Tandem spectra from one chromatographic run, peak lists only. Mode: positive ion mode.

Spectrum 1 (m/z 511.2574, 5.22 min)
123.041 17
123.081 7
137.058 8
138.064 7
175.030 7
181.084 7
193.086 7
195.088 100
197.075 7
209.078 13
251.090 6
265.142 6
281.137 6
325.163 6

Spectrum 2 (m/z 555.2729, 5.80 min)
121.061 9
123.042 20
137.057 10
163.072 10
193.083 8
195.088 100
196.091 19
197.080 10
237.110 14
253.108 7
279.157 9
295.152 8
351.180 8
423.198 8

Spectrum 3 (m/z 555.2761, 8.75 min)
111.081 18
123.041 48
137.058 18
179.104 17
181.083 24
195.088 100
197.077 17
209.077 33
223.095 26
237.110 34
239.090 17
267.120 17
269.135 24
295.153 27

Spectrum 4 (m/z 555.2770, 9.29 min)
123.041 49
137.057 39
181.082 34
193.084 23
195.088 100
197.079 21
209.076 18
223.095 30
237.110 37
239.094 17
251.123 19
253.105 20
267.121 16
295.151 19

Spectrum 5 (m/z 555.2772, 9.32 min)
121.061 12
123.043 48
137.058 26
181.082 30
193.084 18
195.088 100
197.078 21
209.081 19
221.113 16
237.111 20
251.129 12
253.106 15
255.118 17
295.151 16

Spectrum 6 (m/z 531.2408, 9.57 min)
123.043 100
137.057 38
138.064 14
181.085 21
195.090 46
197.077 32
209.079 24
211.094 20
237.109 17
255.118 30
267.122 21
529.382 15
529.415 22
529.459 16

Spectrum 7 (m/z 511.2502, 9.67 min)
121.063 19
123.043 33
137.056 12
181.083 29
193.084 18
195.088 100
209.077 39
223.093 17
237.109 21
253.105 12
255.122 17
267.119 20
293.137 13
509.271 15

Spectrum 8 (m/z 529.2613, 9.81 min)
121.063 25
123.042 100
137.057 46
181.084 31
195.090 67
197.077 42
207.101 24
209.079 53
211.094 25
237.107 29
255.121 37
267.120 29
283.116 24
527.443 33

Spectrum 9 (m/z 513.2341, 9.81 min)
121.062 33
123.042 76
137.058 34
181.084 30
183.061 25
193.081 25
195.088 100
197.079 32
209.079 37
221.118 23
237.109 26
251.122 24
255.121 28
267.120 28

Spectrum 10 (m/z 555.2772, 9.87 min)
121.063 22
123.041 75
137.058 47
181.083 61
193.083 20
195.089 100
197.079 22
209.078 31
223.096 19
237.108 34
251.126 20
253.102 25
255.119 19
311.148 20

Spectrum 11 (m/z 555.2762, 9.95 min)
121.063 16
123.041 71
137.057 27
179.068 17
181.084 55
183.062 17
195.089 100
197.077 23
209.076 29
223.095 19
237.110 24
255.121 19
267.122 17
277.141 22

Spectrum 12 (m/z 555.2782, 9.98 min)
123.042 79
137.057 35
179.066 22
179.104 23
181.083 48
193.083 33
195.089 100
209.078 27
223.095 23
237.109 37
255.120 22
267.118 26
295.151 21
311.146 31

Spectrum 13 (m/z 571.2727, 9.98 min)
123.042 100
137.057 59
181.082 53
195.088 97
197.081 41
209.079 46
211.095 27
223.093 31
237.112 37
251.126 32
253.103 35
255.123 40
295.154 28
311.146 42

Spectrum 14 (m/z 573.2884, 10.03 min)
123.042 100
137.057 47
181.084 51
183.062 35
193.083 33
195.092 85
197.079 42
237.109 34
253.104 30
253.138 32
255.119 50
311.148 32
329.156 30
571.468 33

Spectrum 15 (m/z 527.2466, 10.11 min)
121.062 26
123.042 89
137.058 26
181.083 50
193.082 29
195.089 100
196.093 22
209.080 58
221.115 23
223.094 31
237.108 32
255.118 22
281.138 23
525.281 23

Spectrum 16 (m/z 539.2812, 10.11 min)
123.042 58
137.056 23
181.084 46
193.083 20
195.088 100
197.078 30
221.113 19
237.110 35
253.105 17
279.119 19
293.135 22
295.117 19
295.151 19
539.282 19

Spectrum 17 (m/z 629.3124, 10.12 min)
123.042 81
137.056 63
181.084 43
183.063 30
195.090 100
197.079 64
209.079 34
237.109 45
253.105 29
255.121 49
313.161 43
325.162 28
329.159 31
627.533 39

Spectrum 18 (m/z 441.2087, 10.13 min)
121.064 39
123.042 100
137.058 46
179.067 27
181.084 58
183.062 27
193.083 33
195.089 38
197.078 39
209.078 31
237.109 55
237.144 35
255.120 39
267.121 27

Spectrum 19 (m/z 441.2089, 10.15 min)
121.063 49
123.042 100
137.058 35
179.068 28
181.085 60
183.062 26
193.083 61
195.092 42
197.078 32
209.078 35
223.094 32
237.111 47
237.147 39
255.121 31

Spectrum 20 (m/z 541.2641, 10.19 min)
123.041 68
137.057 38
163.072 33
179.103 25
181.084 52
195.089 100
197.078 25
209.077 23
223.095 27
237.110 29
253.144 24
255.119 28
293.174 24
295.149 38

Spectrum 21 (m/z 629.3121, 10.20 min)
123.042 74
137.058 32
181.082 67
193.082 27
195.090 100
197.078 35
209.076 28
223.092 24
237.108 39
255.120 34
311.147 23
313.162 26
329.158 25
627.534 30

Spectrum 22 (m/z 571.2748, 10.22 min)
121.063 23
123.042 85
137.058 45
179.106 26
181.082 68
193.083 34
195.089 100
197.077 51
209.080 34
237.110 52
255.120 53
295.151 27
311.148 29
313.163 27

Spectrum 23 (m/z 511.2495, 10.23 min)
121.063 14
123.041 57
181.084 20
193.085 18
195.088 100
209.078 36
221.116 15
223.093 20
237.108 17
267.121 21
269.135 14
309.166 16
325.162 15
511.248 19

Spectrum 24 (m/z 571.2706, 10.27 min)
123.042 85
137.057 61
181.083 49
183.063 28
193.084 29
195.091 100
197.080 35
209.078 41
223.095 30
237.110 42
255.118 27
267.120 31
311.147 27
329.155 28

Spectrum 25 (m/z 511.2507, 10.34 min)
121.063 20
123.042 54
137.058 24
163.075 16
181.083 16
193.082 22
195.087 100
197.078 20
209.078 42
223.094 24
237.109 21
267.120 38
293.133 17
309.130 19

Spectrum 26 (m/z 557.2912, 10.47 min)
121.063 26
123.043 100
137.058 35
179.106 27
181.083 63
183.062 30
195.091 79
197.078 34
223.093 40
237.109 52
255.121 37
295.151 27
311.147 31
313.163 32

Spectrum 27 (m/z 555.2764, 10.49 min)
121.062 35
123.042 100
137.058 71
179.068 34
181.083 100
195.090 88
197.079 40
209.078 40
223.095 31
235.130 32
237.110 66
253.142 35
295.155 44
311.146 39

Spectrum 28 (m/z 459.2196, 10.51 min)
121.064 35
123.042 54
137.057 59
138.065 19
155.066 18
179.068 25
181.083 57
183.062 52
195.097 25
197.078 38
237.112 25
255.120 100
269.134 55
329.158 20

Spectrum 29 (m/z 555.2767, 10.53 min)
123.042 100
137.057 48
181.084 65
193.083 41
195.090 86
197.077 35
209.078 33
223.094 36
237.111 48
251.123 34
255.122 29
295.152 34
309.129 28
311.146 28

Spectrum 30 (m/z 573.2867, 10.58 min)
121.062 15
123.042 53
137.059 31
181.084 34
195.094 34
197.078 17
223.095 13
235.131 12
237.109 16
253.142 19
255.120 24
295.154 18
329.157 21
571.506 100

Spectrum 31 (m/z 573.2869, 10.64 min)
121.063 22
123.041 58
137.056 52
181.084 53
193.085 20
195.096 41
197.078 42
223.092 23
237.110 21
251.124 21
255.121 41
295.151 22
329.158 37
571.507 100

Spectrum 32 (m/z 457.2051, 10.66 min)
121.062 29
123.042 100
137.058 80
181.083 46
183.063 43
193.083 28
195.091 27
197.079 44
209.078 36
237.110 37
255.120 44
267.118 33
269.135 27
455.225 25

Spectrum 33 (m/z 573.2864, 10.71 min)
123.042 100
137.057 62
181.083 54
195.097 60
197.079 40
209.077 31
223.092 29
237.109 36
255.119 44
311.144 30
313.162 32
329.157 38
571.309 26
571.504 67

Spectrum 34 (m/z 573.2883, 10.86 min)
123.042 100
137.057 62
179.069 25
181.083 68
183.063 25
193.082 26
195.097 45
197.078 63
237.108 39
253.142 36
255.119 57
311.146 25
329.160 46
571.510 34

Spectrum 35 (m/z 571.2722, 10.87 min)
123.042 100
137.058 56
181.083 48
193.084 29
195.095 44
197.079 55
209.075 33
223.094 35
237.109 48
253.105 34
255.120 30
267.117 25
311.146 27
329.158 29

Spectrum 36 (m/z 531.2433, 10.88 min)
123.042 100
137.057 72
179.068 32
181.083 49
183.062 25
193.084 30
195.100 37
197.076 53
209.077 31
211.094 27
237.111 27
255.122 34
267.120 30
529.461 35

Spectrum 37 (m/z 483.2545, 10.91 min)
121.062 27
123.041 100
137.057 38
179.067 31
179.106 23
181.083 52
195.096 42
197.079 29
209.078 31
223.095 55
237.108 33
251.126 25
295.151 26
481.238 23

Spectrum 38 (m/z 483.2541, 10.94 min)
121.062 28
123.041 100
137.057 31
179.065 23
181.082 69
195.096 38
197.078 21
209.078 39
235.131 22
237.111 30
251.127 27
295.154 31
481.245 28
483.254 25

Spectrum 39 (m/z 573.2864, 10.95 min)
123.042 100
137.057 50
181.084 51
183.063 29
195.099 42
197.079 40
223.094 26
237.109 36
255.122 35
267.119 32
295.152 37
311.145 33
329.159 36
571.505 33

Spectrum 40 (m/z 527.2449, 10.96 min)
123.042 100
137.057 40
163.073 25
179.068 24
181.084 44
193.081 28
195.099 49
197.078 36
209.079 65
223.094 24
237.108 25
255.123 29
265.104 21
267.119 27

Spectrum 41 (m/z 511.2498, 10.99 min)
123.041 100
137.058 28
179.068 23
181.083 41
193.085 33
197.077 33
207.098 23
209.078 52
223.095 28
237.109 31
251.123 31
253.104 20
267.118 46
293.137 19

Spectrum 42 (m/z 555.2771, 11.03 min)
123.042 100
137.058 43
181.083 68
183.063 26
193.083 25
195.094 39
221.115 22
223.095 24
237.109 55
251.124 30
253.105 25
267.121 23
295.152 31
311.150 31

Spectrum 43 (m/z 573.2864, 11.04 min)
123.041 100
137.058 59
181.084 41
195.099 42
197.080 32
211.096 30
223.096 26
237.110 41
251.124 28
255.120 38
267.121 33
295.151 34
329.157 35
573.288 26

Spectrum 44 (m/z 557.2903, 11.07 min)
123.042 100
137.058 56
181.084 86
195.095 46
197.079 37
209.079 26
237.111 27
239.125 28
251.125 26
255.119 33
283.115 25
295.150 42
311.148 26
557.290 32

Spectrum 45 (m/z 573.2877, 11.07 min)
121.064 41
123.041 100
137.058 59
181.084 90
195.098 45
197.077 42
209.079 36
223.094 42
237.109 64
251.125 37
253.141 42
255.119 54
295.152 35
313.163 34

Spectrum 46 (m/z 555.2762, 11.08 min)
121.063 30
123.042 100
137.056 40
179.069 38
181.084 74
193.084 34
195.095 60
197.079 34
209.077 40
223.094 26
235.131 25
237.111 39
251.127 28
295.151 29

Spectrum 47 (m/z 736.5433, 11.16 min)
74.098 100
123.043 13
179.067 4
181.082 5
193.081 4
197.079 5
209.079 10
211.095 5
223.096 4
235.129 5
251.127 4
255.120 6
311.144 5
341.155 4

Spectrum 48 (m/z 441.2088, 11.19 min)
121.063 38
123.042 100
137.057 40
181.084 58
183.062 24
193.084 30
195.097 25
197.080 29
209.079 33
237.109 59
237.144 38
251.128 35
255.121 35
311.148 29

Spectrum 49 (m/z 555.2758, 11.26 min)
123.042 100
137.057 35
181.083 68
193.083 28
195.097 37
197.078 34
237.109 48
251.123 31
255.122 26
267.121 26
295.150 25
311.149 26
553.287 22
555.278 25

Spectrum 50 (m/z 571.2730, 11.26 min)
123.042 100
137.058 51
181.084 48
193.082 25
195.100 35
197.077 26
209.077 28
237.109 35
253.104 23
253.142 23
255.120 42
295.153 24
311.148 30
329.155 27

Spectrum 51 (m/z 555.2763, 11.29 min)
121.062 34
123.042 100
137.059 36
181.083 68
195.096 40
197.078 26
209.077 41
223.093 38
237.108 74
251.124 40
253.104 32
255.120 28
295.152 28
311.145 27

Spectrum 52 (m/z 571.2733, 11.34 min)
123.042 100
137.057 69
181.084 69
195.098 73
197.076 39
209.078 64
237.110 33
251.127 38
253.102 41
255.121 48
267.119 42
295.153 38
311.145 36
313.163 34

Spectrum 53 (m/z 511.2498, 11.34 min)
121.062 34
123.042 100
137.058 29
179.105 22
181.084 38
195.096 28
209.077 47
223.094 25
237.110 24
251.129 23
255.119 22
267.120 39
323.145 25
511.248 23

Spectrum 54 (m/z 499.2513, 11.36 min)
123.042 100
137.057 51
177.089 30
179.069 33
181.083 83
193.082 27
195.098 42
197.080 34
223.093 31
237.110 76
255.120 45
295.151 44
309.167 31
499.252 27

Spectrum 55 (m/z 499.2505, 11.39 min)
121.063 24
123.042 100
137.058 48
181.084 59
193.085 27
195.098 36
209.079 26
221.115 23
235.132 29
237.108 49
251.124 29
255.120 39
369.190 27
497.273 31

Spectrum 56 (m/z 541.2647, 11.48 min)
123.042 100
137.057 28
177.088 26
181.083 50
193.083 28
195.097 47
197.079 29
209.078 31
223.092 34
237.110 47
255.120 46
267.121 37
295.151 27
539.281 27

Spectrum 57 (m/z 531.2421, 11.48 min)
74.097 22
123.042 100
137.057 56
179.067 34
181.085 56
193.085 20
195.099 39
197.079 58
209.077 40
211.093 40
223.094 25
251.125 23
255.120 51
267.119 29

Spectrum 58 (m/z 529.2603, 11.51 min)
123.042 100
137.057 39
165.053 20
181.084 27
195.097 33
197.079 43
209.078 47
211.094 34
237.110 25
251.088 20
255.121 42
267.122 36
283.114 22
529.261 20

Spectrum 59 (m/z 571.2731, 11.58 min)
121.062 27
123.042 100
137.057 55
181.083 68
193.083 34
195.099 48
197.077 31
209.079 49
223.093 29
237.109 40
253.103 29
255.121 54
267.121 27
311.148 26

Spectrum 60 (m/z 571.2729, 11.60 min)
123.042 100
137.057 49
179.068 27
181.084 63
183.062 27
193.082 35
195.097 49
197.079 40
209.078 50
237.109 46
251.126 28
253.105 28
255.120 40
329.158 34

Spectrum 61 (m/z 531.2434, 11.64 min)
74.098 27
123.042 100
137.057 54
179.066 25
181.082 48
193.084 23
195.098 29
197.078 49
209.079 30
211.092 23
237.109 22
255.121 57
295.152 22
529.460 42

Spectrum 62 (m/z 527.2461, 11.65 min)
123.041 100
137.058 52
179.069 24
181.081 41
193.084 23
195.095 35
197.078 30
209.078 68
223.093 42
235.130 22
237.109 41
253.105 24
281.136 22
283.113 22

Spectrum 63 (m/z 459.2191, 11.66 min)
74.098 30
121.064 28
123.042 88
137.057 77
165.051 32
181.083 28
183.062 71
195.098 24
197.078 51
237.109 25
253.106 19
255.120 100
269.135 49
329.158 29

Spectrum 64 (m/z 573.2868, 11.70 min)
123.042 100
137.057 58
181.084 65
183.061 33
195.097 30
197.077 51
209.078 41
223.092 28
237.109 57
253.103 26
255.121 40
313.160 27
325.160 25
329.157 39

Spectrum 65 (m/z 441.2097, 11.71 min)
121.063 49
123.041 100
137.059 45
179.068 26
181.084 63
183.063 33
193.083 28
195.098 25
197.079 26
209.078 27
237.110 37
237.145 26
251.123 41
255.121 36

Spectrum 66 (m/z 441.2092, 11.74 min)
121.062 37
123.042 100
137.058 59
181.082 55
193.083 36
197.080 29
209.079 54
223.095 26
235.131 25
237.109 48
237.144 37
255.121 42
311.146 33
439.231 30

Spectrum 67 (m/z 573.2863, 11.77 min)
123.042 100
137.056 46
165.053 24
179.069 27
181.085 57
195.099 35
197.079 38
209.079 28
237.110 29
255.120 44
295.148 27
313.162 30
329.159 31
571.469 27

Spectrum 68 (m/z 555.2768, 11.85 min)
123.042 100
137.057 58
179.067 35
181.084 59
193.084 33
195.096 71
197.078 41
209.078 46
223.094 30
237.108 36
239.089 29
253.105 33
255.119 41
295.151 44

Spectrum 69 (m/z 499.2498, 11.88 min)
121.062 30
123.042 100
137.057 34
179.103 37
181.084 62
183.062 43
195.098 44
197.078 33
209.078 34
223.093 37
237.110 65
255.120 58
295.151 34
499.255 31

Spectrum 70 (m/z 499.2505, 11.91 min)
123.042 100
137.057 48
179.067 35
179.102 34
181.084 61
193.082 27
195.098 49
197.078 34
209.079 35
221.115 29
235.131 25
237.109 57
255.121 43
295.152 26

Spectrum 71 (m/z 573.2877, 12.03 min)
123.042 100
137.057 52
181.083 77
183.062 32
193.084 24
195.097 36
197.077 29
209.079 36
211.096 27
223.093 23
237.109 32
255.121 42
295.151 26
329.159 26

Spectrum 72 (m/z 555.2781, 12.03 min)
121.062 30
123.042 100
137.058 55
179.069 35
181.083 76
193.084 37
195.097 52
197.077 43
211.093 36
223.092 41
237.108 71
251.126 36
295.151 33
313.162 35

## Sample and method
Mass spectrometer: maXis
Run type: blank
Study: Rat Pelvic Floor Muscles Test Dataset Upload 2
Tags: rat, pelvic floor muscles, pregnancy
Repository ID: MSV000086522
